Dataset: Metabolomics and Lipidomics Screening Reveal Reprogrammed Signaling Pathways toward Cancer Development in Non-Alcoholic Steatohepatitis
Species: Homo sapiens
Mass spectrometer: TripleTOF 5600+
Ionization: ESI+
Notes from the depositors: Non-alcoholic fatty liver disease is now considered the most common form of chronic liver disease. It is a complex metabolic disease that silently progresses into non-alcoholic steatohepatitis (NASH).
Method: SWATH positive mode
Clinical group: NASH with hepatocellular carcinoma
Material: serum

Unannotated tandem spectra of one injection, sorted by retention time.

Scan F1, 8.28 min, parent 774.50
645.3322 <23>; 751.4135 <29>; 751.9540 <26>; 752.3086 <26>; 752.4483 <30>; 752.8098 <26>; 752.9656 <96>; 753.3329 <23>; 753.4695 <100>; 753.9637 <59>; 754.4605 <47>; 759.8531 <24>; 760.3506 <25>; 760.9661 <59>; 761.4664 <66>; 761.9614 <42>; 762.4548 <25>; 764.4584 <24>; 766.4728 <26>; 768.4460 <36>; 771.9424 <31>; 772.4528 <28>

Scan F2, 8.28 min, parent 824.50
803.4532 <29>; 804.4764 <19>; 806.4787 <26>; 807.4898 <28>; 808.5059 <100>; 809.0049 <98>; 809.5068 <67>; 809.9958 <25>; 810.5118 <85>; 811.5161 <33>; 812.4744 <25>; 814.4893 <19>; 815.4975 <22>; 816.0034 <22>; 816.5004 <79>; 817.0034 <62>; 817.5004 <34>; 819.4058 <44>; 819.4857 <21>; 820.0020 <24>; 822.4846 <19>; 824.5112 <19>

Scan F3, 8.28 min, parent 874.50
850.5203 <13>; 852.4913 <15>; 853.4794 <12>; 855.0087 <25>; 855.4586 <13>; 855.9985 <14>; 857.4672 <18>; 858.4899 <20>; 860.4824 <14>; 863.0222 <22>; 863.4618 <30>; 863.5272 <21>; 864.0346 <69>; 864.5372 <100>; 865.0372 <55>; 865.5349 <36>; 866.0273 <14>; 870.0170 <12>; 871.0272 <19>; 871.5353 <18>; 872.0356 <58>; 872.5327 <55>

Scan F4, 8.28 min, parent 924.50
901.5318 <22>; 901.9970 <39>; 902.5011 <61>; 903.0104 <46>; 903.5150 <43>; 904.0034 <35>; 904.5211 <41>; 905.0316 <21>; 905.5428 <39>; 910.0257 <32>; 911.0063 <33>; 911.5084 <23>; 912.0140 <23>; 918.5560 <24>; 919.0541 <34>; 919.5653 <86>; 920.0684 <100>; 920.5640 <80>; 921.0641 <43>; 921.5355 <38>; 921.5860 <29>; 922.5683 <27>

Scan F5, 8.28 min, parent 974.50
919.5680 <30>; 927.0548 <23>; 934.5718 <22>; 942.5704 <25>; 946.5468 <25>; 949.5753 <21>; 950.5505 <29>; 951.0624 <27>; 951.5618 <21>; 952.5656 <20>; 953.0810 <25>; 957.5403 <40>; 958.0436 <22>; 958.5364 <38>; 959.5477 <100>; 960.0499 <22>; 960.5475 <38>; 961.5846 <28>; 965.5144 <27>; 966.5587 <21>; 971.5598 <22>; 972.5447 <30>

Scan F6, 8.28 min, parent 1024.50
975.0933 <65>; 975.6193 <83>; 976.1362 <47>; 983.6022 <83>; 984.1097 <67>; 991.1050 <47>; 994.0948 <41>; 994.5777 <48>; 996.6041 <43>; 1001.1243 <50>; 1002.0868 <75>; 1002.6121 <58>; 1004.1118 <43>; 1005.1031 <81>; 1005.5867 <76>; 1009.0978 <50>; 1013.5966 <54>; 1014.0673 <60>; 1014.5871 <71>; 1016.5821 <55>; 1018.6241 <100>; 1022.5693 <42>

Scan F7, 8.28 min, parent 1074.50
1053.1272 <4>; 1054.6222 <23>; 1055.6177 <15>; 1056.6073 <15>; 1057.5780 <9>; 1058.4166 <100>; 1058.5990 <5>; 1059.4178 <53>; 1060.4060 <18>; 1060.6201 <4>; 1061.1302 <4>; 1061.4358 <5>; 1061.6226 <8>; 1062.1431 <6>; 1062.6252 <7>; 1063.1221 <4>; 1068.6028 <7>; 1069.6040 <4>; 1070.0925 <5>; 1070.6149 <25>; 1071.6317 <21>; 1072.6101 <7>

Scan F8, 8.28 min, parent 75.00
51.0219 <8>; 53.0019 <15>; 53.0390 <7>; 55.0540 <5>; 57.0367 <6>; 57.0597 <3>; 59.0498 <100>; 60.0482 <8>; 61.0380 <7>; 69.0442 <22>; 73.0606 <5>

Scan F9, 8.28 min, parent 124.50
55.0547 <23>; 58.0661 <100>; 59.0502 <34>; 59.0725 <30>; 65.0383 <27>; 70.0663 <17>; 72.0819 <13>; 73.0650 <39>; 77.0390 <25>; 79.0553 <17>; 91.0530 <23>; 93.0656 <18>; 94.0261 <13>; 95.0293 <11>; 106.0642 <11>; 108.0815 <11>; 109.0116 <18>; 114.0887 <16>; 117.0610 <10>; 118.0866 <81>; 119.0914 <12>; 121.0307 <11>

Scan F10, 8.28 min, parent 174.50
65.0371 <35>; 70.0647 <47>; 73.0625 <46>; 77.0382 <29>; 84.0800 <26>; 84.9579 <34>; 103.0435 <46>; 105.0694 <48>; 107.0499 <30>; 107.0805 <27>; 115.0561 <28>; 117.0624 <35>; 121.0271 <30>; 128.0597 <31>; 129.0681 <42>; 135.0426 <58>; 149.0218 <97>; 151.1084 <33>; 157.0918 <54>; 162.1104 <100>; 163.0375 <58>; 171.1015 <41>

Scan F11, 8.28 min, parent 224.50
69.0692 <13>; 91.0528 <18>; 93.0676 <28>; 105.0689 <12>; 111.1145 <17>; 115.0572 <14>; 119.0839 <15>; 121.0630 <13>; 129.0697 <20>; 145.0996 <20>; 146.0643 <14>; 149.0231 <89>; 159.0648 <22>; 165.0570 <18>; 177.0564 <18>; 177.1295 <12>; 203.0578 <15>; 205.1597 <100>; 206.1615 <16>; 207.1732 <13>; 219.1791 <13>; 220.1830 <32>

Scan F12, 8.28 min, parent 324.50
89.0570 <28>; 112.8932 <13>; 133.0841 <29>; 177.1122 <11>; 197.9296 <13>; 227.1180 <22>; 228.1098 <17>; 245.1282 <12>; 255.1126 <27>; 256.1097 <13>; 273.1252 <100>; 274.1086 <38>; 275.1166 <12>; 287.1422 <20>; 294.1687 <27>; 297.1583 <11>; 301.1381 <23>; 305.1640 <14>; 315.1338 <77>; 316.1378 <13>; 316.1864 <14>; 317.1199 <10>

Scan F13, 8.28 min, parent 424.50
89.0598 <59>; 131.0690 <33>; 133.0865 <100>; 155.0672 <31>; 177.1129 <39>; 195.1173 <31>; 207.0342 <32>; 391.2267 <49>; 391.7318 <28>; 396.7557 <53>; 397.2574 <35>; 399.2560 <66>; 405.1642 <31>; 405.7623 <78>; 406.2610 <56>; 407.1676 <43>; 409.1886 <32>; 410.1196 <31>; 411.2280 <36>; 413.2341 <45>; 415.2509 <81>; 416.2447 <33>

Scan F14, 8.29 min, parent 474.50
89.0607 <33>; 133.0863 <57>; 147.0650 <30>; 177.1131 <27>; 221.0854 <32>; 295.1058 <26>; 341.0179 <85>; 429.0868 <62>; 437.2370 <27>; 445.1227 <92>; 446.1259 <37>; 447.1193 <27>; 452.2925 <29>; 453.2122 <48>; 454.2860 <26>; 455.2455 <32>; 456.2540 <27>; 459.2827 <100>; 460.2873 <56>; 461.2965 <91>; 461.7959 <45>; 472.2878 <34>

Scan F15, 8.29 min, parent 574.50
89.0596 <16>; 133.0853 <41>; 177.1120 <27>; 221.1385 <11>; 265.1646 <6>; 309.1888 <6>; 353.2168 <6>; 503.3075 <7>; 543.3013 <16>; 544.3003 <6>; 547.3307 <100>; 548.3351 <49>; 549.3384 <13>; 560.3265 <16>; 561.3226 <10>; 564.3566 <88>; 565.3609 <66>; 566.3621 <28>; 569.3145 <61>; 570.3180 <17>; 571.3389 <9>; 572.3575 <7>

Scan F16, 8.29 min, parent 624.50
89.0581 <7>; 133.0844 <18>; 155.0695 <8>; 177.1107 <8>; 305.1582 <6>; 543.2988 <6>; 587.3264 <100>; 588.3295 <42>; 589.3301 <12>; 601.3212 <6>; 602.3640 <6>; 604.3510 <99>; 605.3565 <51>; 606.3596 <17>; 607.3568 <7>; 609.3101 <32>; 610.1823 <9>; 610.3129 <12>; 611.1785 <7>; 618.3257 <9>; 620.8893 <13>; 621.3885 <10>

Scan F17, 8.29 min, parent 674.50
641.8870 <6>; 650.3946 <15>; 650.7386 <9>; 651.3782 <10>; 653.3313 <21>; 654.3457 <13>; 655.4066 <12>; 655.7372 <8>; 656.0692 <10>; 656.4000 <12>; 657.3840 <6>; 659.3349 <5>; 660.8708 <7>; 663.3851 <7>; 664.3790 <8>; 666.3887 <7>; 667.4188 <5>; 668.3862 <6>; 669.3098 <100>; 670.3121 <34>; 671.3141 <23>; 672.3146 <6>

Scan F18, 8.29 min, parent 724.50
645.3265 <26>; 696.4151 <15>; 697.4236 <32>; 697.9278 <32>; 699.4269 <15>; 700.4355 <19>; 704.4259 <19>; 705.4210 <46>; 705.9281 <34>; 706.4185 <25>; 707.4066 <15>; 708.4107 <23>; 710.4033 <21>; 711.4195 <16>; 712.4258 <18>; 713.3344 <100>; 714.3373 <44>; 715.3232 <23>; 716.4051 <20>; 719.4121 <15>; 721.4183 <51>; 722.4230 <31>

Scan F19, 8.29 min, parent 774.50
645.3348 <26>; 751.4183 <28>; 751.9444 <32>; 752.4612 <36>; 752.9664 <98>; 753.3277 <25>; 753.4661 <100>; 753.9633 <58>; 754.4514 <56>; 758.4282 <30>; 759.9679 <25>; 760.3510 <26>; 760.4675 <30>; 760.9607 <70>; 761.4604 <63>; 761.9636 <42>; 764.4536 <25>; 766.4615 <36>; 767.4668 <27>; 768.4459 <26>; 771.9395 <32>; 772.4452 <30>

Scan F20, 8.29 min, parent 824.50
800.4794 <18>; 804.4451 <26>; 807.4936 <24>; 807.9940 <28>; 808.5016 <100>; 808.9989 <86>; 809.4975 <61>; 810.0002 <22>; 810.5117 <74>; 811.5060 <38>; 812.4492 <28>; 815.4978 <26>; 816.0086 <21>; 816.4944 <77>; 816.9999 <57>; 817.4866 <43>; 817.9930 <21>; 818.4763 <25>; 819.4064 <41>; 819.4762 <23>; 820.3978 <18>; 824.4924 <26>

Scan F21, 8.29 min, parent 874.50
842.5200 <19>; 850.5065 <19>; 851.0212 <16>; 851.4673 <26>; 852.4915 <19>; 854.4729 <27>; 855.4825 <33>; 856.4922 <22>; 859.5028 <20>; 860.5009 <21>; 862.5021 <17>; 863.0172 <25>; 863.4319 <28>; 863.5143 <36>; 864.0339 <98>; 864.5321 <100>; 865.0294 <74>; 865.5193 <52>; 866.0344 <20>; 871.0261 <23>; 872.0294 <75>; 872.5281 <77>

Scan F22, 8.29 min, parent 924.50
902.0109 <31>; 902.5085 <70>; 903.0010 <52>; 903.5156 <46>; 904.0092 <32>; 904.5201 <28>; 905.5270 <43>; 907.4573 <28>; 909.5195 <23>; 910.0192 <23>; 910.9976 <27>; 913.5210 <28>; 915.5392 <27>; 917.5021 <26>; 918.5548 <37>; 919.0504 <26>; 919.5656 <86>; 920.0679 <100>; 920.5642 <75>; 921.0735 <38>; 921.5663 <36>; 922.0271 <30>

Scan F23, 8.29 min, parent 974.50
939.5480 <15>; 950.5526 <37>; 951.0789 <24>; 951.5685 <30>; 952.5370 <18>; 957.5403 <38>; 958.0273 <30>; 958.5400 <43>; 959.0599 <35>; 959.5503 <100>; 960.0571 <17>; 960.5485 <58>; 961.0733 <18>; 961.5494 <33>; 962.1002 <15>; 962.5164 <15>; 965.5452 <43>; 966.0615 <20>; 969.5643 <25>; 970.0837 <16>; 971.5700 <17>; 972.5221 <15>

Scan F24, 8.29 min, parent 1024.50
975.0966 <51>; 975.6036 <63>; 983.6115 <48>; 995.0989 <50>; 1001.5949 <63>; 1003.5416 <44>; 1005.0780 <63>; 1005.5807 <100>; 1006.0914 <68>; 1006.5772 <79>; 1007.0789 <53>; 1007.5759 <52>; 1012.5841 <56>; 1013.0742 <69>; 1013.5662 <83>; 1014.0705 <72>; 1014.5900 <47>; 1015.0868 <44>; 1015.5926 <42>; 1016.6154 <52>; 1020.6138 <50>; 1021.5666 <50>

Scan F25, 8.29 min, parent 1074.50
806.2979 <5>; 953.3599 <4>; 1054.6306 <6>; 1055.6265 <6>; 1056.6124 <5>; 1057.6179 <3>; 1058.4120 <100>; 1059.4192 <56>; 1060.4160 <19>; 1061.4148 <5>; 1069.6283 <3>; 1070.6239 <9>; 1071.6174 <5>

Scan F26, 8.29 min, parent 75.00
53.0013 <10>; 53.0377 <6>; 55.0541 <7>; 56.0512 <4>; 58.0290 <4>; 58.0630 <4>; 59.0497 <100>; 60.0462 <12>; 60.0809 <4>; 61.0352 <10>; 69.0432 <22>; 70.0654 <17>; 72.0794 <11>

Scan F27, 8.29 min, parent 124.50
55.0532 <10>; 57.0681 <9>; 58.0640 <75>; 59.0483 <18>; 59.0707 <28>; 65.0380 <18>; 67.0531 <6>; 69.0699 <8>; 70.0625 <17>; 72.0799 <6>; 73.0636 <26>; 77.0375 <9>; 79.0532 <6>; 81.0693 <9>; 91.0522 <9>; 106.0650 <8>; 108.0787 <8>; 109.0084 <11>; 118.0846 <100>; 119.0837 <6>; 121.0249 <16>; 122.0940 <8>

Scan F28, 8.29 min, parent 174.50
55.0536 <25>; 59.0507 <30>; 65.0376 <31>; 70.0644 <35>; 73.0651 <53>; 77.0381 <29>; 81.0689 <30>; 91.0542 <30>; 93.0689 <28>; 107.0489 <30>; 107.0865 <29>; 117.0644 <32>; 118.0833 <31>; 130.0710 <40>; 135.0453 <68>; 135.0984 <41>; 149.0227 <97>; 155.0979 <28>; 157.0904 <38>; 159.0897 <46>; 162.1127 <100>; 163.0350 <43>

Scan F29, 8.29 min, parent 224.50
111.1174 <16>; 121.0646 <16>; 129.0713 <16>; 149.0241 <100>; 155.0766 <21>; 159.0656 <48>; 161.0649 <19>; 165.0571 <29>; 168.0915 <20>; 173.0834 <19>; 177.0556 <19>; 177.1287 <16>; 203.0533 <20>; 205.1590 <76>; 206.1590 <15>; 207.1737 <16>; 209.1526 <23>; 214.0914 <15>; 217.1054 <27>; 219.1765 <17>; 220.1826 <33>; 222.1173 <16>

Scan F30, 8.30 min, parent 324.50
89.0597 <25>; 133.0848 <37>; 175.0944 <12>; 177.1154 <14>; 197.9272 <12>; 199.1216 <14>; 214.1086 <12>; 227.1147 <31>; 255.1118 <26>; 273.1209 <76>; 274.1129 <25>; 275.1067 <14>; 287.1347 <39>; 288.1320 <14>; 301.1357 <16>; 303.1716 <14>; 304.1863 <13>; 305.1597 <16>; 315.1315 <100>; 316.1423 <18>; 316.1821 <14>; 317.1190 <26>

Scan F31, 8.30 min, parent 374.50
89.0581 <39>; 127.0735 <16>; 129.0538 <23>; 131.0695 <18>; 133.0832 <48>; 149.0217 <57>; 177.1136 <27>; 199.9219 <18>; 266.9991 <41>; 267.9971 <19>; 281.0478 <18>; 309.1962 <17>; 327.1906 <18>; 338.1921 <39>; 355.0695 <100>; 355.2155 <23>; 356.0683 <33>; 357.0762 <20>; 361.1415 <22>; 369.2131 <31>; 371.1004 <28>; 371.2266 <23>

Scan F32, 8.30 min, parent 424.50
89.0597 <55>; 131.0723 <27>; 133.0869 <79>; 151.0943 <27>; 177.1124 <35>; 195.1186 <27>; 283.1748 <36>; 391.2218 <41>; 396.7592 <44>; 399.2609 <61>; 402.2405 <27>; 405.7601 <97>; 406.2586 <52>; 407.1360 <28>; 409.1836 <40>; 410.2032 <36>; 411.2214 <29>; 413.2505 <58>; 415.2610 <100>; 416.2466 <45>; 419.2113 <25>; 421.1500 <37>

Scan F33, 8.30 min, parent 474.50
133.0869 <36>; 147.0672 <28>; 221.0842 <26>; 295.1032 <24>; 341.0170 <100>; 342.0187 <31>; 369.1212 <30>; 429.0928 <68>; 430.0940 <40>; 431.0870 <28>; 445.1203 <98>; 446.1207 <65>; 452.2898 <25>; 453.2104 <34>; 454.2928 <24>; 455.2530 <29>; 459.2847 <91>; 460.2827 <49>; 461.2975 <93>; 461.7990 <65>; 462.2982 <38>; 472.2795 <32>

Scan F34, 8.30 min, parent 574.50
89.0580 <15>; 133.0843 <41>; 177.1105 <28>; 221.1376 <10>; 265.1619 <6>; 309.1899 <7>; 503.3013 <8>; 543.3007 <16>; 544.2991 <6>; 547.3297 <100>; 548.3344 <47>; 549.3386 <12>; 560.3268 <17>; 561.3209 <11>; 564.3555 <91>; 565.3591 <68>; 566.3597 <26>; 567.3625 <7>; 569.3129 <61>; 570.3173 <17>; 571.3328 <10>; 572.3553 <8>

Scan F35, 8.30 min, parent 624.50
89.0578 <8>; 133.0842 <21>; 155.0688 <10>; 177.1103 <10>; 305.1581 <10>; 543.2977 <8>; 587.3251 <100>; 588.3279 <41>; 589.3310 <11>; 601.2930 <7>; 602.3344 <8>; 604.3514 <93>; 605.3568 <45>; 606.3597 <15>; 609.3083 <37>; 610.1771 <8>; 610.3181 <16>; 613.3818 <7>; 613.7143 <7>; 618.3375 <9>; 620.8887 <13>; 621.3895 <10>

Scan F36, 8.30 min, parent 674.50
642.3909 <3>; 650.3932 <10>; 650.7357 <4>; 651.3913 <6>; 653.3378 <17>; 654.3508 <8>; 655.3962 <6>; 655.7333 <6>; 656.4002 <5>; 659.3434 <4>; 668.4046 <4>; 669.3110 <100>; 670.3154 <32>; 671.3129 <17>; 672.3170 <5>

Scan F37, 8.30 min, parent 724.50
645.3321 <27>; 696.4176 <20>; 697.4313 <57>; 697.9333 <39>; 698.4279 <29>; 699.4366 <34>; 700.4394 <38>; 701.4168 <22>; 704.4340 <23>; 705.4248 <57>; 705.9322 <42>; 706.4047 <35>; 707.4018 <29>; 708.4156 <31>; 711.4244 <27>; 713.3385 <100>; 713.4350 <21>; 714.3455 <54>; 715.3482 <46>; 716.4179 <32>; 721.4276 <68>; 722.4242 <40>

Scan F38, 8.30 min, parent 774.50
751.4349 <27>; 752.4473 <42>; 752.8162 <22>; 752.9662 <100>; 753.4638 <89>; 753.9650 <48>; 754.4553 <38>; 758.4270 <23>; 759.8513 <28>; 759.9633 <22>; 760.3511 <26>; 760.9589 <62>; 761.4673 <73>; 761.9600 <37>; 762.4656 <22>; 764.4564 <23>; 766.4631 <32>; 767.4670 <31>; 768.4521 <46>; 771.9413 <30>; 772.4457 <30>; 772.9511 <22>

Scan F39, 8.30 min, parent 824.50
794.4771 <18>; 803.4798 <28>; 804.4507 <18>; 805.4529 <19>; 807.4748 <43>; 807.9897 <21>; 808.4949 <96>; 808.9952 <100>; 809.4905 <55>; 809.9987 <23>; 810.5025 <75>; 811.5110 <31>; 812.4890 <24>; 815.9960 <19>; 816.4910 <86>; 816.9979 <62>; 817.4987 <45>; 817.9916 <19>; 818.4824 <20>; 819.3961 <40>; 820.4943 <18>; 824.4970 <24>

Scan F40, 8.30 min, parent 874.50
842.5151 <23>; 843.0168 <16>; 849.5153 <16>; 850.5161 <16>; 853.4576 <16>; 854.4636 <20>; 855.4532 <19>; 860.4972 <18>; 861.4592 <17>; 862.4964 <21>; 863.0162 <25>; 863.4195 <42>; 863.5273 <16>; 864.0302 <94>; 864.5293 <100>; 865.0320 <64>; 865.5302 <44>; 869.5114 <16>; 871.0347 <21>; 871.5274 <27>; 872.0256 <68>; 872.5294 <74>

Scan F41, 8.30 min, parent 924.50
901.9988 <42>; 902.4996 <55>; 903.0082 <69>; 903.5023 <61>; 904.0195 <23>; 904.5096 <36>; 905.5427 <29>; 908.5070 <30>; 909.4892 <25>; 910.4652 <24>; 910.9966 <29>; 911.5171 <27>; 916.5275 <30>; 917.5339 <23>; 918.5537 <30>; 919.0625 <24>; 919.5704 <91>; 920.0629 <100>; 920.5668 <52>; 921.5743 <53>; 922.2175 <21>; 922.5622 <22>

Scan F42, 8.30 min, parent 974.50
950.5531 <26>; 951.0504 <41>; 951.5608 <30>; 952.0777 <21>; 952.5452 <22>; 953.5659 <19>; 956.5782 <21>; 957.5449 <59>; 958.0379 <44>; 958.5448 <48>; 959.0552 <40>; 959.5482 <100>; 960.0784 <25>; 960.5507 <80>; 961.5504 <48>; 964.5359 <24>; 965.5900 <19>; 966.0553 <21>; 966.5374 <23>; 967.5467 <25>; 968.5353 <20>; 970.5734 <22>

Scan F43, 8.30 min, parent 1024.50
975.1055 <56>; 983.6104 <60>; 1002.5926 <52>; 1004.6144 <52>; 1005.0981 <74>; 1005.5942 <100>; 1006.0804 <85>; 1006.5692 <73>; 1007.5731 <59>; 1011.6225 <48>; 1013.0656 <74>; 1013.5916 <77>; 1014.0698 <84>; 1015.0936 <74>; 1015.5889 <71>; 1016.0967 <49>; 1018.6235 <72>; 1019.5976 <47>; 1020.5770 <55>; 1021.0722 <81>; 1021.5836 <47>; 1022.0826 <72>

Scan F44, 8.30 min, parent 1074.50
953.3693 <4>; 1054.6118 <10>; 1055.6259 <8>; 1056.5999 <6>; 1057.6025 <4>; 1058.4066 <100>; 1059.4124 <57>; 1060.4109 <17>; 1061.4148 <5>; 1068.6016 <4>; 1070.6118 <9>; 1071.6200 <6>

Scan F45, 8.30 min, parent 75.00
50.0142 <4>; 53.0005 <11>; 54.0003 <3>; 55.0549 <5>; 58.0280 <3>; 58.0712 <7>; 59.0492 <100>; 60.0433 <8>; 61.0273 <10>; 69.0451 <23>; 70.0640 <17>; 72.0804 <7>

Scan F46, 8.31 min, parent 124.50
55.0537 <14>; 58.0641 <67>; 59.0487 <26>; 59.0712 <30>; 65.0370 <20>; 67.0541 <13>; 69.0684 <7>; 70.0634 <18>; 72.0805 <15>; 73.0643 <24>; 77.0378 <13>; 79.0531 <13>; 91.0537 <9>; 92.0508 <7>; 93.0574 <12>; 109.0095 <7>; 114.0644 <7>; 114.0911 <9>; 118.0845 <100>; 119.0878 <7>; 121.0287 <7>; 121.0788 <11>

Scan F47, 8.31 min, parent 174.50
70.0650 <25>; 73.0639 <34>; 77.0397 <22>; 91.0540 <24>; 103.0411 <27>; 105.0704 <28>; 107.0509 <24>; 120.0799 <26>; 135.0450 <33>; 135.1037 <28>; 149.0226 <98>; 149.1195 <24>; 150.0251 <25>; 156.0880 <27>; 157.0965 <55>; 158.0977 <30>; 162.1144 <100>; 163.0409 <40>; 163.1240 <22>; 170.0950 <32>; 171.1034 <26>; 172.1052 <32>

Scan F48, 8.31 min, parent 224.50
55.0533 <19>; 57.0691 <19>; 69.0696 <17>; 79.0532 <16>; 91.0529 <25>; 93.0695 <27>; 104.9984 <92>; 111.0428 <15>; 117.0684 <19>; 119.0873 <16>; 121.0281 <15>; 129.0632 <21>; 133.1007 <15>; 145.1015 <18>; 149.0232 <100>; 159.0678 <29>; 161.0661 <46>; 165.0580 <21>; 177.1285 <17>; 205.1589 <72>; 217.1060 <15>; 220.1832 <23>

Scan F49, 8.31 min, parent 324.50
89.0585 <47>; 133.0842 <54>; 165.0880 <16>; 173.0802 <15>; 177.1087 <23>; 214.1058 <18>; 227.1184 <28>; 245.1300 <18>; 255.1121 <28>; 263.1536 <19>; 273.1229 <100>; 274.1174 <38>; 275.1279 <23>; 285.1455 <16>; 287.1429 <28>; 301.1351 <22>; 305.1602 <24>; 307.1572 <25>; 315.1317 <86>; 316.1795 <70>; 316.6819 <25>; 319.1652 <19>

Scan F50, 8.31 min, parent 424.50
89.0602 <49>; 133.0866 <62>; 155.0711 <24>; 177.1129 <27>; 185.1190 <37>; 195.1212 <21>; 283.1797 <23>; 371.2276 <25>; 391.2284 <38>; 396.7538 <33>; 397.2581 <28>; 399.2589 <40>; 405.1795 <26>; 405.7613 <100>; 406.2630 <38>; 406.7445 <24>; 407.1768 <23>; 409.1898 <41>; 413.2433 <46>; 414.2388 <26>; 415.2539 <45>; 416.2515 <25>

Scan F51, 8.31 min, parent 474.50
89.0587 <28>; 133.0865 <56>; 221.0866 <34>; 235.1088 <29>; 263.1035 <31>; 341.0196 <80>; 429.0887 <55>; 430.0893 <34>; 445.1251 <72>; 446.1254 <32>; 447.1174 <51>; 452.2889 <40>; 452.7886 <35>; 453.2089 <33>; 454.2914 <38>; 455.2424 <33>; 459.2826 <99>; 460.2879 <53>; 461.2935 <100>; 461.7954 <59>; 468.2917 <34>; 472.2908 <32>

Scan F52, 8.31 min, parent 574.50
89.0584 <16>; 133.0853 <46>; 177.1119 <30>; 221.1395 <11>; 265.1664 <8>; 309.1935 <7>; 503.3066 <8>; 543.3052 <18>; 547.3334 <100>; 548.3387 <45>; 549.3394 <10>; 560.3295 <14>; 561.3218 <11>; 564.3594 <95>; 565.3630 <65>; 565.8609 <7>; 566.3655 <27>; 567.3657 <7>; 569.3151 <64>; 570.3184 <22>; 571.3406 <9>; 572.3602 <8>

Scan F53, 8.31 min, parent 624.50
89.0592 <11>; 133.0855 <28>; 155.0708 <13>; 177.1121 <14>; 305.1609 <11>; 349.1872 <9>; 543.2999 <8>; 587.3282 <95>; 588.3339 <34>; 589.3311 <10>; 604.3542 <100>; 605.3621 <51>; 606.3617 <19>; 609.3109 <34>; 610.1839 <10>; 610.3223 <14>; 611.3086 <8>; 613.3801 <11>; 618.3486 <10>; 619.3692 <9>; 620.8884 <13>; 621.3914 <14>

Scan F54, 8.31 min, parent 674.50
633.3611 <3>; 650.3947 <8>; 651.3893 <4>; 653.3384 <19>; 654.3417 <7>; 669.3094 <100>; 670.3142 <34>; 671.3098 <18>; 672.3155 <7>

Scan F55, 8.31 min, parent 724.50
645.3349 <29>; 697.4277 <46>; 697.9273 <36>; 699.4263 <25>; 700.4239 <26>; 701.4305 <19>; 703.4138 <23>; 704.4341 <25>; 705.4231 <55>; 705.9261 <43>; 706.4053 <31>; 707.4028 <19>; 708.4029 <38>; 709.4186 <22>; 710.4272 <19>; 712.4382 <25>; 713.3402 <100>; 714.3364 <32>; 715.3611 <40>; 716.4116 <25>; 721.4263 <59>; 722.4210 <35>

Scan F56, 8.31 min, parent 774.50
751.4239 <24>; 751.9518 <23>; 752.3087 <21>; 752.4601 <34>; 752.9644 <86>; 753.3261 <25>; 753.4629 <100>; 753.9678 <59>; 754.4521 <47>; 758.4277 <27>; 760.4680 <23>; 760.9655 <60>; 761.4662 <71>; 761.9584 <36>; 762.4465 <30>; 764.4551 <29>; 766.4711 <29>; 767.4639 <25>; 768.4493 <31>; 770.4343 <26>; 771.9418 <29>; 772.4443 <28>

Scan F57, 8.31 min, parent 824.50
793.4865 <16>; 803.4628 <26>; 804.4651 <19>; 805.4720 <19>; 807.4860 <24>; 807.9902 <20>; 808.4966 <100>; 808.9980 <83>; 809.5016 <58>; 809.9977 <27>; 810.5064 <69>; 811.5024 <26>; 812.4490 <17>; 815.4971 <19>; 815.9980 <22>; 816.4951 <75>; 816.9950 <57>; 817.4921 <49>; 818.4889 <22>; 819.3946 <40>; 819.9879 <18>; 824.4997 <19>

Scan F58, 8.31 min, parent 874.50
842.5114 <14>; 843.0236 <16>; 850.0182 <15>; 850.5153 <20>; 853.4897 <13>; 854.4894 <18>; 855.5153 <28>; 856.0073 <15>; 856.4935 <14>; 861.4879 <15>; 863.0219 <20>; 863.4203 <29>; 863.5066 <25>; 864.0364 <84>; 864.5361 <100>; 865.0361 <57>; 865.5390 <25>; 866.5035 <14>; 871.0272 <17>; 871.5385 <16>; 872.0323 <53>; 872.5334 <75>

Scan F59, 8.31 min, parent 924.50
902.0070 <39>; 902.5070 <50>; 903.0048 <39>; 903.5113 <58>; 904.0103 <26>; 905.0416 <25>; 905.5502 <29>; 906.5473 <27>; 907.4616 <25>; 909.5100 <25>; 910.0128 <25>; 910.5078 <35>; 911.0008 <36>; 912.0335 <24>; 916.5235 <25>; 919.0545 <27>; 919.5670 <100>; 920.0684 <73>; 920.5690 <65>; 921.0599 <35>; 921.5691 <51>; 922.5775 <26>

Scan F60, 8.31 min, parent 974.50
920.0744 <16>; 950.5629 <24>; 951.0582 <24>; 951.5891 <15>; 952.5815 <30>; 953.5558 <17>; 956.5482 <18>; 957.5485 <49>; 958.0465 <29>; 958.5504 <55>; 959.0441 <33>; 959.5452 <100>; 960.0727 <21>; 960.5486 <45>; 961.5604 <22>; 964.5814 <16>; 965.5419 <27>; 966.0414 <34>; 966.5395 <28>; 968.5507 <20>; 971.0998 <20>; 971.5624 <20>

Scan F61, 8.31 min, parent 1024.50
975.5845 <44>; 983.6124 <86>; 984.1091 <49>; 998.1318 <41>; 1001.5627 <55>; 1002.0877 <49>; 1003.5867 <52>; 1005.0771 <47>; 1005.5872 <83>; 1006.0718 <100>; 1006.5882 <70>; 1007.0753 <47>; 1007.5870 <57>; 1008.5410 <72>; 1013.0645 <45>; 1013.5767 <83>; 1014.0886 <86>; 1014.5967 <50>; 1020.5634 <79>; 1021.5717 <65>; 1022.0933 <37>; 1022.5989 <38>

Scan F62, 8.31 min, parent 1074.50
806.3013 <5>; 953.3519 <4>; 1054.6190 <8>; 1055.6270 <7>; 1056.6133 <5>; 1058.4053 <100>; 1059.4130 <54>; 1060.4060 <24>; 1061.1096 <3>; 1061.4115 <8>; 1070.6072 <6>; 1071.6283 <4>

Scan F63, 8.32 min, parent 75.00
51.0246 <5>; 53.0020 <13>; 55.0559 <3>; 56.0505 <6>; 58.0282 <7>; 59.0542 <100>; 60.0471 <9>; 61.0349 <12>; 65.0388 <4>; 69.0451 <27>; 70.0654 <12>; 72.0464 <4>; 72.0810 <13>; 73.0657 <8>
